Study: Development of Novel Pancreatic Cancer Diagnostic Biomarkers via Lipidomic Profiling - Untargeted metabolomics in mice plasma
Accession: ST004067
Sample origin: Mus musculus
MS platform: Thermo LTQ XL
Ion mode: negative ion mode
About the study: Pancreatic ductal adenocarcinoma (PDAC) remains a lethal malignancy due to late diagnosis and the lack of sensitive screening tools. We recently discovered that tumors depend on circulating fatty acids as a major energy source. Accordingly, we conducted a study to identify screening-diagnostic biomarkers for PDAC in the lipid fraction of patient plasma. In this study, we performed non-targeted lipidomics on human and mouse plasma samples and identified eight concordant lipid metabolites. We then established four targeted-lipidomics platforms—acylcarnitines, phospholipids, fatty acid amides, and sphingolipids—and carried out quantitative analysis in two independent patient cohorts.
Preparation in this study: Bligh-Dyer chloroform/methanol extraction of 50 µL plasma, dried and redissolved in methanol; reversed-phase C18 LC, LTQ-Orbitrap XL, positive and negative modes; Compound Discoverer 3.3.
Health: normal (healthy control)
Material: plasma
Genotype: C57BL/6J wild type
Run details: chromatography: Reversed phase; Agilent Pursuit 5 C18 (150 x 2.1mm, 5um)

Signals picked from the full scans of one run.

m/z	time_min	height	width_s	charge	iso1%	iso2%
495.319	7.35	6.4e5	8	1	33	-
772.522	7.35	2.6e5	6	-	-	-
112.985	7.35	2.0e5	6	-	-	-
411.381	7.35	1.7e5	5	-	-	-
313.272	7.35	1.5e5	10	-	-	-
327.288	7.35	1.5e5	10	-	-	-
215.008	7.35	1.4e5	11	-	-	-
469.321	7.36	7.6e5	6	1	31	-
521.328	7.36	3.3e5	8	-	-	-
299.257	7.36	1.8e5	10	-	-	-
93.390	7.36	1.8e5	5	-	-	-
271.226	7.36	1.4e5	11	-	-	-
341.304	7.36	1.3e5	10	-	-	-
439.412	7.36	1.3e5	10	-	-	-
257.210	7.36	1.3e5	12	-	-	-
115.297	7.38	2.9e5	4	-	-	-
77.183	7.38	1.9e5	5	-	-	-
115.317	7.38	1.9e5	4	-	-	-
740.518	7.38	1.1e5	8	-	-	-
303.231	7.39	1.6e5	4	-	-	-
722.507	7.40	1.2e6	6	1	42	-
355.319	7.42	1.4e5	10	-	-	-
453.428	7.42	1.1e5	10	-	-	-
748.522	7.43	5.1e5	4	1	40	-
515.437	7.43	1.6e5	4	-	-	-
285.241	7.43	1.5e5	10	-	-	-
369.334	7.43	1.1e5	6	-	-	-
112.985	7.46	6.7e4	13	-	-	-
172.966	7.49	3.5e5	8	-	-	-
698.508	7.58	3.0e4	4	-	-	-
173.087	7.59	3.8e4	2	-	-	-
77.183	7.59	2.5e4	6	-	-	-
816.569	7.61	4.6e4	6	-	-	-
255.231	7.63	2.3e4	5	-	-	-
145.924	7.64	2.3e4	5	-	-	-
778.553	7.66	3.0e4	6	-	-	-
878.584	7.70	1.7e4	4	-	-	-
804.569	7.79	8.6e4	10	1	46	-
790.533	7.79	2.1e4	5	-	-	-
137.971	7.79	1.8e4	10	-	-	-
